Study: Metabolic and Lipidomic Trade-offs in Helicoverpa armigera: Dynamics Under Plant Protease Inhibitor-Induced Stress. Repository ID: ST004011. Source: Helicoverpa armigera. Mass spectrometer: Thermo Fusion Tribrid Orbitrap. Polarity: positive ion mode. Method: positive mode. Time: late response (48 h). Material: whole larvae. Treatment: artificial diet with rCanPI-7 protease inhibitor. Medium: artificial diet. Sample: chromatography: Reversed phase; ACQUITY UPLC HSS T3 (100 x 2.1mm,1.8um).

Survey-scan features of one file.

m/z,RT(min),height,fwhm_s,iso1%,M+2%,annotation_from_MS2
560.324,0.58,8.4e6,10,28,5,C24H50NO13+
604.350,0.58,8.2e6,8,30,5,C26H54NO14+
516.298,0.58,7.3e6,10,23,4,
648.376,0.58,6.7e6,8,34,7,C28H58NO15+
692.402,0.58,4.9e6,8,37,8,C30H62NO16+
440.211,0.58,4.3e6,9,-,-,
564.355,0.58,4.0e6,11,27,4,dodecaethylene glycol; C24H50O13 [M+NH4]+
736.428,0.58,3.1e6,8,38,9,
608.381,0.58,2.9e6,12,32,6,C26H58NO14+
652.407,0.58,1.8e6,10,32,-,
388.251,0.61,1.0e7,11,16,2,
344.225,0.61,8.8e6,11,16,2,C14H30O8 [M+NH4]+
432.277,0.61,7.9e6,11,21,3,
327.199,0.61,6.3e6,11,16,2,C14H30O8 [M+H]+
476.303,0.61,6.1e6,10,24,4,
472.272,0.61,5.5e6,10,20,3,C20H42NO11+
520.329,0.61,4.6e6,12,25,5,undecaethylene glycol; C22H46O12 [M+NH4]+
258.108,0.61,4.3e6,10,10,-,
428.246,0.61,3.4e6,10,18,-,C18H38NO10+
300.200,0.61,3.3e6,13,14,-,C12H26O7 [M+NH4]+
371.225,0.61,2.2e6,11,18,-,
321.129,0.64,2.8e7,10,14,7,
365.155,0.64,2.6e7,10,15,7,
409.181,0.64,1.8e7,10,17,6,
453.207,0.64,1.2e7,10,21,6,
283.173,0.64,1.1e7,13,13,-,C12H27O7+
497.233,0.64,7.8e6,8,22,6,
581.253,0.64,7.1e6,8,26,5,
537.227,0.64,6.7e6,8,28,7,
625.279,0.64,6.4e6,8,31,6,
493.201,0.64,6.0e6,10,22,6,
669.305,0.64,5.3e6,8,31,-,
541.259,0.64,5.0e6,10,28,5,
449.175,0.64,4.2e6,10,21,6,
713.331,0.64,4.1e6,8,32,8,
585.284,0.64,3.7e6,8,32,-,
405.149,0.64,2.8e6,10,18,-,
629.310,0.64,2.7e6,8,29,-,
296.064,0.64,2.4e6,10,10,-,C8H20NO6P [M+K]+
757.357,0.64,2.3e6,8,40,9,
673.337,0.64,1.6e6,8,33,-,
361.123,0.64,1.5e6,10,18,-,
277.103,0.68,2.6e7,10,11,8,
285.098,0.68,1.6e6,9,-,-,
262.236,0.74,2.0e6,9,15,-,
533.322,0.77,2.5e6,11,28,-,
287.124,0.80,4.8e6,9,13,7,
552.326,0.83,9.9e6,9,28,4,
568.321,0.83,3.4e6,11,27,4,
590.282,0.83,2.7e6,11,27,7,
290.267,0.86,5.6e6,9,18,-,
550.310,0.86,4.5e6,11,29,-,C26H49NO9P+
348.272,0.86,1.6e6,9,21,-,
369.201,0.89,3.6e6,13,19,6,
443.309,0.89,3.1e6,11,23,4,C23H43N2O6+
554.342,0.89,1.5e6,11,32,-,
367.186,0.89,1.5e6,13,21,6,
393.165,0.92,1.1e7,13,21,7,
425.298,0.92,4.2e6,9,-,-,C23H41N2O5+
443.230,0.92,3.8e6,9,32,8,
466.313,0.92,2.6e6,11,28,4,glycocholic acid; C26H43NO6 [M+H]+
387.177,0.96,7.5e6,11,24,3,
425.133,0.96,5.6e6,9,25,7,
774.480,0.96,2.5e6,9,41,9,
353.227,0.96,2.0e6,15,20,-,
404.204,0.96,1.8e6,9,25,-,C22H30NO6+
818.506,0.96,1.6e6,11,48,13,
730.454,0.99,2.5e6,11,40,9,
686.428,0.99,2.5e6,9,34,9,C32H64NO14+
572.271,0.99,2.4e6,9,27,-,
642.402,0.99,2.1e6,9,32,-,
534.316,1.02,2.4e7,11,27,-,
536.331,1.02,1.6e7,11,30,5,
518.321,1.02,3.8e6,11,29,-,
295.225,1.02,3.6e6,17,20,-,
556.297,1.02,2.4e6,8,32,-,
574.287,1.02,2.0e6,9,26,-,
492.269,1.02,2.0e6,11,28,-,
558.313,1.02,1.9e6,9,26,-,
377.191,1.05,2.6e6,19,19,14,
393.283,1.05,2.5e6,9,21,-,
274.262,1.05,1.8e6,9,-,-,
376.257,1.05,1.7e6,9,23,-,
507.232,1.05,1.5e6,9,34,-,
318.298,1.08,4.3e7,9,19,2,
274.272,1.11,4.9e8,11,17,1,
435.211,1.11,8.2e6,13,22,6,
341.193,1.11,5.7e6,13,20,-,C18H29O6+
397.256,1.11,4.2e6,13,22,3,
414.282,1.11,3.8e6,13,23,3,
267.121,1.11,3.0e6,11,16,-,C14H19O5+
285.131,1.11,2.4e6,13,15,-,C14H21O6+
419.238,1.14,2.2e6,15,27,-,
426.318,1.23,2.1e6,11,26,3,C24H44NO5+
272.257,1.26,6.1e6,9,16,-,C16H34NO2+
538.347,1.26,1.8e6,11,31,-,C26H52NO8P [M+H]+
288.288,1.29,1.7e7,17,18,1,
425.298,1.29,7.0e6,11,26,3,
290.267,1.29,4.0e6,11,16,-,
595.284,1.29,2.5e6,13,29,6,
